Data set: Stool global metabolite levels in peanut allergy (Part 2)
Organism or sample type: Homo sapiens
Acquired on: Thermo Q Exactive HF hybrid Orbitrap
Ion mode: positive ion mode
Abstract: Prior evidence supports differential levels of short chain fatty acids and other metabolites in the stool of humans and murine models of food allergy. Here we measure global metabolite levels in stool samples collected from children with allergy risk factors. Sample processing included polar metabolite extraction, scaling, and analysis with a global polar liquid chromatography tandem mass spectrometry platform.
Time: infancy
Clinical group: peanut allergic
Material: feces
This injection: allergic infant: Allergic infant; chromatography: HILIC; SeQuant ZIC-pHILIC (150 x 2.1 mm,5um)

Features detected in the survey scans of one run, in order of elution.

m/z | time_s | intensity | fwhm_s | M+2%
120.9728 | 1311 | 2.3e5 | 153 | 7
112.0666 | 1311 | 1.4e5 | 12 | -
186.9447 | 1311 | 1.3e5 | 33 | -
132.1023 | 1312 | 8.4e5 | 125 | -
171.1496 | 1312 | 2.2e5 | 40 | -
112.1086 | 1317 | 1.7e5 | 9 | -
112.0666 | 1321 | 1.3e5 | 6 | -
112.1092 | 1324 | 1.5e5 | 6 | -
112.1087 | 1326 | 1.5e5 | 17 | -
113.0846 | 1328 | 1.9e5 | 43 | -
112.0659 | 1329 | 1.5e5 | 14 | -
171.1133 | 1329 | 1.5e5 | 33 | -
236.1845 | 1332 | 2.7e5 | 99 | -
161.0927 | 1333 | 3.3e5 | 24 | -
168.9465 | 1333 | 2.6e5 | 86 | -
186.9444 | 1333 | 1.4e5 | 22 | -
189.1796 | 1333 | 1.3e5 | 34 | -
202.9220 | 1334 | 1.4e5 | 32 | -
112.0659 | 1337 | 1.4e5 | 19 | -
112.1089 | 1339 | 1.4e5 | 6 | -
112.1087 | 1348 | 1.3e5 | 5 | -
186.9446 | 1349 | 1.2e5 | 20 | -
112.1091 | 1351 | 1.3e5 | 19 | -
112.0662 | 1352 | 1.3e5 | 6 | -
202.9219 | 1353 | 1.5e5 | 26 | -
180.0450 | 1353 | 1.2e5 | 35 | -
236.1840 | 1360 | 2.3e5 | 22 | -
171.1133 | 1360 | 1.8e5 | 33 | -
202.9221 | 1360 | 1.5e5 | 19 | -
186.9446 | 1360 | 1.4e5 | 18 | -
74.0609 | 1371 | 1.4e5 | 141 | -
145.1087 | 1372 | 4.9e5 | 27 | 12
236.1843 | 1372 | 2.6e5 | 21 | -
171.1133 | 1378 | 1.6e5 | 41 | -
202.9220 | 1378 | 1.6e5 | 15 | -
180.0449 | 1378 | 1.4e5 | 29 | -
189.1795 | 1378 | 1.2e5 | 53 | -
186.9446 | 1387 | 1.4e5 | 25 | -
202.9217 | 1387 | 1.2e5 | 13 | -
118.0980 | 1392 | 1.4e5 | 12 | -
236.1840 | 1396 | 2.2e5 | 20 | -
146.1180 | 1396 | 1.6e5 | 6 | -
175.1197 | 1396 | 1.5e5 | 12 | -
118.0980 | 1398 | 1.2e5 | 20 | -
120.9728 | 1399 | 2.2e5 | 63 | -
236.1840 | 1404 | 2.4e5 | 38 | -
186.9446 | 1405 | 1.6e5 | 30 | -
186.9445 | 1422 | 1.4e5 | 10 | -
122.0068 | 1423 | 2.4e5 | 270 | -
202.9221 | 1423 | 2.0e5 | 45 | -
189.1795 | 1423 | 1.6e5 | 48 | -
88.0764 | 1423 | 1.6e5 | 136 | -
186.9445 | 1432 | 1.3e5 | 14 | -
146.9808 | 1436 | 2.5e5 | 180 | -
213.0989 | 1436 | 1.3e5 | 22 | -
202.9221 | 1438 | 1.5e5 | 22 | -
236.1842 | 1439 | 3.3e5 | 34 | -
137.9843 | 1449 | 3.6e5 | 181 | -
180.0449 | 1451 | 1.5e5 | 117 | -
213.0990 | 1451 | 1.4e5 | 16 | -
236.1841 | 1452 | 3.3e5 | 69 | -
202.9220 | 1466 | 1.7e5 | 25 | -
213.0987 | 1466 | 1.3e5 | 18 | -
143.0401 | 1468 | 1.3e5 | 46 | -
202.9220 | 1482 | 1.7e5 | 26 | -
186.9446 | 1484 | 1.5e5 | 56 | -
143.0401 | 1485 | 1.4e5 | 61 | -
213.0988 | 1486 | 1.3e5 | 25 | -
74.0609 | 1487 | 1.5e5 | 51 | -
202.9220 | 1495 | 1.8e5 | 19 | -
186.9446 | 1499 | 1.4e5 | 27 | -
172.0834 | 1506 | 1.7e5 | 44 | -
146.9808 | 1517 | 2.2e5 | 103 | -
202.9222 | 1518 | 1.3e5 | 13 | -
180.0449 | 1523 | 1.2e5 | 26 | -
213.0991 | 1537 | 1.8e5 | 18 | -
121.0653 | 1538 | 1.6e5 | 63 | -
143.0401 | 1538 | 1.2e5 | 18 | -
138.0918 | 1541 | 2.1e5 | 89 | -
119.0401 | 1560 | 1.2e5 | 101 | -
234.9186 | 1561 | 1.4e5 | 66 | -
143.0401 | 1568 | 1.2e5 | 40 | -
234.0779 | 1571 | 1.3e5 | 60 | -
234.9183 | 1575 | 2.2e5 | 21 | -
105.0429 | 1578 | 1.8e5 | 40 | -
106.9722 | 1583 | 2.8e5 | 40 | -
74.0609 | 1583 | 1.4e5 | 87 | -
234.0777 | 1583 | 1.4e5 | 5 | -
116.0824 | 1587 | 2.1e5 | 32 | -
137.9843 | 1588 | 2.9e5 | 110 | -
234.9180 | 1588 | 1.7e5 | 30 | -
74.0609 | 1588 | 1.4e5 | 126 | -
234.0776 | 1588 | 1.3e5 | 6 | -
213.0989 | 1593 | 1.4e5 | 62 | -
121.0654 | 1602 | 1.3e5 | 66 | -
202.9221 | 1618 | 1.5e5 | 34 | -
213.0990 | 1618 | 1.4e5 | 28 | -
120.9728 | 1618 | 1.4e5 | 50 | -
146.9808 | 1619 | 1.9e5 | 29 | -
143.0401 | 1619 | 1.7e5 | 25 | -
